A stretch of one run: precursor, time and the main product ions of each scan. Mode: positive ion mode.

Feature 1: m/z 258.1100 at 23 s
strong (>30%): 104.1076
medium (5-30%): 60.0816 86.0971 125.0003 184.0738 258.1106
weak (<5%): 140.0686 141.0721

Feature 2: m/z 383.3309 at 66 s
strong (>30%): 81.0707 383.3296
medium (5-30%): 55.0552 57.0707 69.0706 71.0866 79.0553 83.0864 93.0705 95.0862 97.1017 105.0713 107.0862 109.1015 119.0863 121.1022 135.1174 147.1169 157.1016 161.0963 161.1329 175.1126

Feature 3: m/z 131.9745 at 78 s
strong (>30%): 86.0972 99.0040 122.0198
medium (5-30%): 90.9040 97.0084

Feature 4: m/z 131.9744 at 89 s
strong (>30%): 86.0971 99.0039 122.0198
medium (5-30%): 90.9040 97.0081
weak (<5%): 69.0707

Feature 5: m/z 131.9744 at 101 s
strong (>30%): 86.0971 99.0039 122.0198
medium (5-30%): 90.9039 97.0085
weak (<5%): 69.0707

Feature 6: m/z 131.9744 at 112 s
strong (>30%): 86.0971 99.0039 122.0197
medium (5-30%): 90.9040 97.0083
weak (<5%): 69.0707

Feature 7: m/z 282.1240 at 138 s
strong (>30%): 120.0449 222.0919 265.0976 282.1235
medium (5-30%): 70.0660 91.0549 103.0549 118.0655 191.0693

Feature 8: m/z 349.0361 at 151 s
strong (>30%): 349.0373
medium (5-30%): 91.0552 331.1904
weak (<5%): 95.0863 96.9434 97.0657 121.0656 143.8512 231.2001 289.1520 295.2055

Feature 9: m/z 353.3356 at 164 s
strong (>30%): 85.0291 353.3364
weak (<5%): 285.2062

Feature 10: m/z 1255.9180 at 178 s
strong (>30%): 184.0737
medium (5-30%): 104.1076 125.0002 496.3405 522.3564 734.5701 760.5845 1255.9204

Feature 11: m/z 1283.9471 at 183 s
strong (>30%): 184.0737
medium (5-30%): 104.1075 125.0002 524.3723 760.5844 1283.9530
weak (<5%): 98.9847

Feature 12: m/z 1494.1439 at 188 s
strong (>30%): 184.0737
medium (5-30%): 125.0002 734.5698 760.5844 1494.1493

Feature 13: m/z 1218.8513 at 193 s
strong (>30%): 184.0737
medium (5-30%): 86.0971 125.0002 734.5700

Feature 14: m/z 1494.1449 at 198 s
strong (>30%): 184.0735
medium (5-30%): 125.0001 734.5694 760.5841 1494.1490

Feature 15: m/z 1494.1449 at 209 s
strong (>30%): 184.0735
medium (5-30%): 125.0001 734.5693 760.5840 1494.1487

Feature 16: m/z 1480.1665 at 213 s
strong (>30%): 184.0737
medium (5-30%): 125.0002 734.5694 746.6063 1480.1653
weak (<5%): 720.5882

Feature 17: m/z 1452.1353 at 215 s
strong (>30%): 184.0738
medium (5-30%): 125.0002 718.5753 734.5700 1452.1388

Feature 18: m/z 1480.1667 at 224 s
strong (>30%): 184.0738
medium (5-30%): 125.0003 734.5701 746.6063 1480.1669

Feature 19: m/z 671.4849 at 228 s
strong (>30%): 671.4871
medium (5-30%): 69.0706 81.0708 119.0860 184.0739 330.9982 556.7648 568.3526
weak (<5%): 53.9604 71.0015 233.9960

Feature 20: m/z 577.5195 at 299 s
strong (>30%): 57.0708 67.0551 69.0707 81.0707 95.0862 577.5180
medium (5-30%): 55.0552 71.0864 79.0549 83.0863 85.1020 93.0703 97.1018 107.0859 109.1018 121.1015 123.1173 135.1170 239.2364 264.2695 265.2751
weak (<5%): 82.0657

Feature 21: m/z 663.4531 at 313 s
strong (>30%): 57.0708 327.0785 383.1413 439.2044 495.2673 551.3302 607.3929
medium (5-30%): 91.0549 147.1171 251.0471 663.4550
weak (<5%): 233.0370

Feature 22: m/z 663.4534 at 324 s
strong (>30%): 57.0708 327.0787 383.1414 439.2045 495.2662 551.3296 607.3932
medium (5-30%): 91.0548 147.1172 251.0465 663.4550
weak (<5%): 105.0703 359.7305 531.9205

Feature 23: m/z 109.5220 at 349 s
strong (>30%): 87.0047
medium (5-30%): 74.9983 77.9995 86.0072 96.0100 98.0142

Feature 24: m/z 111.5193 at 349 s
strong (>30%): 88.0049 89.0026 97.0102
medium (5-30%): 78.9997 98.0079
weak (<5%): 100.0133

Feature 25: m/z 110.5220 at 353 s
strong (>30%): 87.0048 88.0050 97.0102
medium (5-30%): 77.9995 78.9996 96.0100

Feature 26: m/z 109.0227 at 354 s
strong (>30%): 86.0071
medium (5-30%): 67.0551 74.9983 77.0018 95.0122 98.0141 109.0230
weak (<5%): 89.0087

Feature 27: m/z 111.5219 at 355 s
strong (>30%): 88.0049 89.0026 97.0102 98.0079

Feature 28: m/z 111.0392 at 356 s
strong (>30%): 88.0049 97.0102
medium (5-30%): 87.0047
weak (<5%): 78.9995

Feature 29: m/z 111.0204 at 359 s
strong (>30%): 88.0049 97.0101
medium (5-30%): 87.0048 111.0207
weak (<5%): 78.9995 99.0143

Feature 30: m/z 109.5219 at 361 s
strong (>30%): 87.0048
medium (5-30%): 77.9995 96.0100
weak (<5%): 86.0071

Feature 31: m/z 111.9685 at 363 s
strong (>30%): 89.0027 98.0079
medium (5-30%): 88.0049
weak (<5%): 70.9427 97.0101 107.0133

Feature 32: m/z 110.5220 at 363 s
strong (>30%): 87.0048
medium (5-30%): 72.9379 77.9995 88.0049 96.0100 97.0102

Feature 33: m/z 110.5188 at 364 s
strong (>30%): 87.0048
medium (5-30%): 77.9996 88.0049 96.0100 97.0102
weak (<5%): 72.9378 99.0143

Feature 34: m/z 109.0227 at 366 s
strong (>30%): 86.0071
medium (5-30%): 77.0018 95.0123 98.0141

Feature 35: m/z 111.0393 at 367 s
strong (>30%): 88.0049 97.0102
medium (5-30%): 87.0048
weak (<5%): 56.9656 78.9996

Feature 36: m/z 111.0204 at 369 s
strong (>30%): 88.0049 97.0102
medium (5-30%): 87.0047 99.0143
weak (<5%): 56.9657

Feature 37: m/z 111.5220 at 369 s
strong (>30%): 88.0049 89.0026 97.0102 98.0079
medium (5-30%): 56.9657

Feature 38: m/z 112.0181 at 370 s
strong (>30%): 89.0026 98.0079
medium (5-30%): 70.9426
weak (<5%): 79.9972 88.0049 107.0132

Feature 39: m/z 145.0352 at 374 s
strong (>30%): 62.9299 121.9666 122.0197
medium (5-30%): 97.0083 99.0448 103.9561 145.0354
weak (<5%): 140.0302

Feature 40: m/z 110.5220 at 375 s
strong (>30%): 87.0047
medium (5-30%): 77.9995 88.0048 96.0100 97.0101
weak (<5%): 72.9378

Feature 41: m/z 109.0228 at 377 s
strong (>30%): 86.0071
medium (5-30%): 77.0018 95.0123 98.0139
weak (<5%): 74.9984

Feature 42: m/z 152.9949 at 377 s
strong (>30%): 70.9426 111.9689
medium (5-30%): 83.0499 88.9531 129.9794 152.9954
weak (<5%): 79.0551 89.0028 93.0706

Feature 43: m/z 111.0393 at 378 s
strong (>30%): 88.0049 97.0102
medium (5-30%): 56.9657 87.0048
weak (<5%): 78.9995

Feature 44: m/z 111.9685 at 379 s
strong (>30%): 89.0026 98.0079
medium (5-30%): 70.9426 88.0050 97.0101

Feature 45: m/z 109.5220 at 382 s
strong (>30%): 87.0048
medium (5-30%): 77.9995 86.0070 96.0100

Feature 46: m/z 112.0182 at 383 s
strong (>30%): 89.0027 98.0079
medium (5-30%): 70.9426 88.0049
weak (<5%): 79.9972 107.0132

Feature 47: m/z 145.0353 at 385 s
strong (>30%): 62.9299 121.9667 122.0198
medium (5-30%): 97.0083 99.0448 103.9562
weak (<5%): 78.9978 140.0303 145.0360

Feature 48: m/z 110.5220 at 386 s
strong (>30%): 87.0047
medium (5-30%): 77.9995 88.0048 96.0099 97.0101
weak (<5%): 72.9379

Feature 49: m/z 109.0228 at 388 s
strong (>30%): 86.0071
medium (5-30%): 74.9984 77.0018 95.0123
weak (<5%): 98.0141

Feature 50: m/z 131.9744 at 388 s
strong (>30%): 86.0971 90.9039 99.0039 122.0197
medium (5-30%): 72.9379 97.0085
weak (<5%): 108.9517

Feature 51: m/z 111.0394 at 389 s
strong (>30%): 88.0049 97.0101
medium (5-30%): 87.0048
weak (<5%): 78.9994

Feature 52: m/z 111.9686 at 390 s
strong (>30%): 89.0026 98.0079
medium (5-30%): 70.9426 88.0049 88.9531
weak (<5%): 97.0102

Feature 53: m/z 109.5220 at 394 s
strong (>30%): 87.0048
medium (5-30%): 77.9995 96.0100
weak (<5%): 86.0071

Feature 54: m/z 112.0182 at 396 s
strong (>30%): 89.0027 98.0079
medium (5-30%): 70.9426 88.0050 88.9531

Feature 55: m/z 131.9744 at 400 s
strong (>30%): 86.0972 90.9040 99.0039 122.0198
medium (5-30%): 72.9380 80.9933 97.0083 108.9145 113.9639
weak (<5%): 72.0818 90.9482

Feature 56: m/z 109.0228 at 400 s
strong (>30%): 86.0071
medium (5-30%): 67.0551 77.0018 95.0123
weak (<5%): 74.9984

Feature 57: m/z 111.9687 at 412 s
strong (>30%): 70.9426 89.0027 98.0079
medium (5-30%): 88.0050 88.9531 97.0103 111.9689

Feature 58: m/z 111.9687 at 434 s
strong (>30%): 70.9426 89.0026 98.0079
medium (5-30%): 88.0049 88.9531 97.0101 111.9688

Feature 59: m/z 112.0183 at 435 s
strong (>30%): 70.9426 89.0027 98.0079
medium (5-30%): 88.0049 88.9531

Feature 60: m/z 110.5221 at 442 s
strong (>30%): 87.0048 88.0049
medium (5-30%): 77.9995 96.0100 97.0102

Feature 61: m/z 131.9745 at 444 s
strong (>30%): 86.0971 90.9039 99.0039 122.0198
medium (5-30%): 72.9380 80.9937 97.0082 108.9145
weak (<5%): 69.0709

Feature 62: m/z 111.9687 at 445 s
strong (>30%): 70.9426 89.0026 98.0079
medium (5-30%): 88.0049 88.9531 97.0102 111.9690

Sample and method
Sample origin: Mus musculus
Mass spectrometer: Q Exactive Plus
This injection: material: lung tissue; health: influenza; method: C8 reverse phase, positive polarity, ddMS2, Q Exactive Plus; extract: methanol-water then dichloromethane-methanol; latitude and longitude as deposited: 35.19 N, 97.44 W; treatment: influenza A virus infection
Data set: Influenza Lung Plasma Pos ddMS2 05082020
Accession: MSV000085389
